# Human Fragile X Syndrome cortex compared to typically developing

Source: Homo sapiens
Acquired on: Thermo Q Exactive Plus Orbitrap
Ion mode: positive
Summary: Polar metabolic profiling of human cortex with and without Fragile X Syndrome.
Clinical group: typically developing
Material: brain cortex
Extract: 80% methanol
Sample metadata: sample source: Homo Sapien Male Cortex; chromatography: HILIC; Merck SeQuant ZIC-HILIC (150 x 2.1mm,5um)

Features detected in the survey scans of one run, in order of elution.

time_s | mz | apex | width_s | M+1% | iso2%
444 | 97.992 | 8.6e4 | 30 | - | -
445 | 215.154 | 4.8e5 | 9 | - | -
445 | 666.132 | 4.8e5 | 25 | 28 | -
445 | 185.111 | 3.6e5 | 23 | - | -
445 | 246.181 | 3.4e5 | 20 | - | -
445 | 104.107 | 2.9e5 | 6 | - | -
445 | 574.094 | 2.7e5 | 22 | - | -
445 | 243.098 | 1.1e5 | 12 | - | -
446 | 276.144 | 5.7e5 | 20 | 15 | -
446 | 380.112 | 1.8e5 | 17 | - | -
446 | 261.108 | 1.2e5 | 16 | - | -
446 | 749.007 | 8.7e4 | 38 | 97 | -
448 | 344.090 | 1.5e5 | 20 | - | -
448 | 273.156 | 1.0e5 | 22 | - | -
448 | 114.055 | 7.8e4 | 42 | - | -
449 | 299.171 | 6.9e5 | 15 | 13 | -
449 | 334.139 | 1.3e5 | 13 | - | -
449 | 402.094 | 1.3e5 | 23 | - | -
449 | 212.999 | 1.1e5 | 16 | - | -
449 | 180.087 | 6.9e4 | 16 | - | -
449 | 118.091 | 5.8e4 | 15 | - | -
449 | 95.086 | 5.4e4 | 22 | - | -
451 | 269.039 | 6.6e5 | 16 | - | -
451 | 160.060 | 2.1e5 | 15 | - | -
451 | 291.021 | 1.5e5 | 17 | - | -
451 | 285.013 | 8.9e4 | 13 | - | -
451 | 305.127 | 7.7e4 | 15 | - | -
451 | 155.010 | 7.6e4 | 16 | - | -
451 | 236.073 | 6.1e4 | 20 | - | -
452 | 168.077 | 2.4e5 | 16 | - | -
452 | 173.021 | 2.3e5 | 16 | - | -
452 | 279.101 | 1.0e5 | 75 | - | -
452 | 265.085 | 9.6e4 | 25 | - | -
452 | 802.662 | 6.7e4 | 23 | - | -
452 | 290.182 | 6.4e4 | 10 | - | -
452 | 188.176 | 5.7e4 | 22 | - | -
452 | 384.150 | 5.0e4 | 9 | - | -
452 | 241.180 | 4.9e4 | 7 | - | -
454 | 147.076 | 2.4e5 | 22 | - | -
454 | 218.048 | 1.9e5 | 16 | - | -
454 | 259.092 | 1.8e5 | 16 | - | -
454 | 292.025 | 7.1e4 | 13 | - | -
454 | 169.036 | 5.3e4 | 9 | - | -
454 | 204.123 | 4.3e4 | 7 | - | -
455 | 270.119 | 5.2e5 | 22 | 12 | -
455 | 276.051 | 5.0e5 | 17 | 10 | -
455 | 304.096 | 5.0e5 | 19 | 12 | -
455 | 87.045 | 2.9e5 | 75 | - | -
455 | 201.016 | 1.4e5 | 15 | - | -
455 | 100.022 | 1.3e5 | 22 | - | -
455 | 690.124 | 1.0e5 | 16 | - | -
455 | 300.165 | 9.8e4 | 17 | - | -
455 | 205.057 | 7.3e4 | 12 | - | -
455 | 236.059 | 5.8e4 | 16 | - | -
455 | 257.124 | 5.6e4 | 17 | - | -
455 | 583.318 | 4.7e4 | 15 | - | -
457 | 322.107 | 3.1e5 | 20 | - | -
457 | 406.132 | 2.3e5 | 22 | - | -
457 | 76.022 | 2.2e5 | 19 | - | -
457 | 100.076 | 2.1e5 | 25 | - | -
457 | 126.066 | 1.2e5 | 19 | - | -
457 | 169.058 | 8.7e4 | 20 | - | -
457 | 815.509 | 6.7e4 | 9 | - | -
457 | 422.105 | 5.5e4 | 13 | - | -
458 | 119.090 | 4.5e5 | 53 | - | -
458 | 220.064 | 3.0e5 | 19 | - | -
458 | 277.089 | 2.9e5 | 19 | - | -
458 | 221.042 | 2.0e5 | 17 | - | -
458 | 204.098 | 1.9e5 | 32 | - | -
458 | 187.108 | 1.5e5 | 26 | - | -
458 | 124.059 | 1.1e5 | 52 | - | -
458 | 387.019 | 9.0e4 | 13 | - | -
458 | 286.958 | 5.8e4 | 12 | - | -
458 | 171.096 | 5.7e4 | 15 | - | -
458 | 293.063 | 5.3e4 | 10 | - | -
458 | 275.124 | 5.0e4 | 12 | - | -
458 | 193.122 | 4.8e4 | 16 | - | -
460 | 351.158 | 3.5e5 | 16 | - | -
460 | 230.186 | 2.8e5 | 22 | - | -
460 | 690.201 | 1.4e5 | 12 | - | -
460 | 256.090 | 1.4e5 | 23 | - | -
460 | 185.053 | 1.4e5 | 17 | - | -
460 | 105.001 | 1.3e5 | 15 | - | -
460 | 218.973 | 1.2e5 | 16 | - | -
460 | 690.356 | 1.0e5 | 17 | - | -
460 | 271.143 | 5.9e4 | 17 | - | -
460 | 308.046 | 5.3e4 | 7 | - | -
461 | 119.086 | 5.4e5 | 15 | - | -
461 | 248.113 | 3.4e5 | 17 | - | -
461 | 234.108 | 2.2e5 | 28 | - | -
461 | 309.042 | 2.0e5 | 16 | - | -
461 | 255.095 | 6.9e4 | 16 | - | -
461 | 215.223 | 6.9e4 | 26 | - | -
461 | 192.050 | 6.8e4 | 17 | - | -
461 | 133.101 | 6.0e4 | 22 | - | -
461 | 164.128 | 5.8e4 | 16 | - | -
461 | 86.990 | 5.3e4 | 10 | - | -
462 | 230.113 | 4.0e5 | 22 | - | -
462 | 192.087 | 3.0e5 | 13 | - | -
462 | 275.135 | 2.5e5 | 23 | - | -
462 | 249.037 | 2.1e5 | 19 | - | -
462 | 236.113 | 1.5e5 | 29 | - | -
462 | 241.031 | 1.1e5 | 22 | - | -
462 | 815.692 | 9.8e4 | 25 | - | -
462 | 145.097 | 5.6e4 | 13 | - | -
464 | 213.084 | 2.9e5 | 16 | - | -
464 | 229.118 | 2.8e5 | 46 | - | -
464 | 690.279 | 1.5e5 | 12 | - | -
464 | 246.082 | 1.3e5 | 9 | - | -
464 | 395.132 | 1.3e5 | 14 | - | -
464 | 219.098 | 8.5e4 | 22 | - | -
464 | 281.062 | 6.5e4 | 15 | - | -
464 | 283.101 | 6.1e4 | 19 | - | -
465 | 185.111 | 5.1e5 | 12 | - | -
465 | 129.139 | 3.8e5 | 82 | - | -
465 | 314.084 | 3.5e5 | 16 | - | -
465 | 362.101 | 1.9e5 | 17 | - | -
465 | 304.086 | 1.8e5 | 16 | - | -
465 | 214.071 | 1.6e5 | 13 | - | -
465 | 83.050 | 1.5e5 | 20 | - | -
465 | 332.117 | 1.3e5 | 14 | - | -
465 | 186.087 | 1.3e5 | 20 | - | -
465 | 346.124 | 9.6e4 | 10 | - | -
465 | 815.783 | 9.1e4 | 13 | - | -
465 | 330.058 | 8.0e4 | 13 | - | -
465 | 120.102 | 7.4e4 | 26 | - | -
467 | 146.165 | 6.9e5 | 105 | - | -
467 | 119.086 | 6.7e5 | 40 | - | -
467 | 129.055 | 5.3e5 | 19 | - | -
467 | 165.076 | 3.4e5 | 17 | - | -
467 | 128.071 | 3.1e5 | 22 | - | -
467 | 111.044 | 2.6e5 | 20 | - | -
467 | 163.071 | 2.4e5 | 20 | - | -
467 | 284.197 | 1.5e5 | 45 | - | -
467 | 295.096 | 1.5e5 | 16 | - | -
467 | 150.113 | 1.4e5 | 16 | - | -
467 | 256.139 | 1.1e5 | 13 | - | -
467 | 428.275 | 7.3e4 | 22 | - | -
467 | 311.091 | 6.7e4 | 13 | - | -
468 | 228.108 | 3.1e5 | 16 | - | -
468 | 147.065 | 3.0e5 | 19 | - | -
468 | 747.633 | 2.1e5 | 9 | - | -
468 | 87.092 | 1.9e5 | 61 | - | -
468 | 85.029 | 1.8e5 | 17 | - | -
468 | 337.160 | 1.6e5 | 12 | - | -
468 | 130.050 | 1.3e5 | 42 | - | -
468 | 177.095 | 1.1e5 | 9 | - | -
468 | 157.050 | 1.1e5 | 12 | - | -
468 | 212.064 | 1.0e5 | 16 | - | -
468 | 231.097 | 9.9e4 | 16 | - | -
468 | 488.235 | 8.0e4 | 14 | - | -
470 | 263.074 | 5.1e5 | 17 | - | -
470 | 210.097 | 4.4e5 | 20 | - | -
470 | 287.060 | 2.3e5 | 14 | - | -
470 | 768.122 | 1.5e5 | 16 | - | -
470 | 355.170 | 1.4e5 | 7 | - | -
470 | 150.027 | 1.1e5 | 58 | - | -
470 | 256.081 | 8.9e4 | 9 | - | -
470 | 192.100 | 5.8e4 | 7 | - | -
471 | 255.145 | 6.7e5 | 19 | - | -
471 | 219.134 | 6.3e5 | 17 | - | -
471 | 290.134 | 3.2e5 | 17 | - | -
471 | 320.053 | 2.1e5 | 10 | - | -
471 | 148.060 | 1.8e5 | 11 | - | -
471 | 256.095 | 1.8e5 | 9 | - | -
471 | 388.342 | 1.5e5 | 150 | - | -
471 | 157.097 | 1.2e5 | 14 | - | -
471 | 97.029 | 1.1e5 | 14 | - | -
471 | 159.100 | 8.6e4 | 33 | - | -
473 | 251.123 | 5.5e5 | 13 | - | -
473 | 337.079 | 4.5e5 | 11 | - | -
473 | 448.174 | 1.1e5 | 9 | - | -
474 | 258.132 | 1.6e5 | 9 | - | -
475 | 157.074 | 6.1e5 | 11 | - | -
477 | 296.066 | 6.5e5 | 23 | - | -
477 | 259.107 | 4.6e5 | 19 | - | -
477 | 138.102 | 3.3e5 | 9 | - | -
477 | 275.160 | 3.2e5 | 13 | - | -
478 | 233.113 | 3.3e5 | 36 | - | -
478 | 361.087 | 2.7e5 | 16 | - | -
478 | 111.069 | 2.5e5 | 11 | - | -
481 | 111.055 | 2.3e5 | 14 | - | -
481 | 200.066 | 2.2e5 | 13 | - | -
483 | 515.212 | 6.5e5 | 9 | - | -
483 | 206.048 | 4.4e5 | 13 | - | -
484 | 284.106 | 7.2e5 | 19 | - | -
485 | 132.049 | 7.6e5 | 27 | - | -
487 | 264.143 | 4.8e5 | 18 | - | -
491 | 249.155 | 5.8e5 | 27 | - | -
491 | 72.056 | 4.7e5 | 23 | - | -
492 | 87.079 | 5.7e5 | 16 | - | -
492 | 91.054 | 2.7e5 | 11 | - | -
494 | 525.285 | 6.7e5 | 10 | - | -
495 | 285.128 | 4.4e5 | 10 | - | -
497 | 664.115 | 3.2e5 | 28 | - | -
498 | 135.084 | 4.2e5 | 28 | - | -
498 | 112.112 | 3.0e5 | 71 | - | -
498 | 91.054 | 2.6e5 | 6 | - | -
498 | 361.165 | 2.5e5 | 8 | - | -
501 | 315.114 | 4.9e5 | 10 | - | -
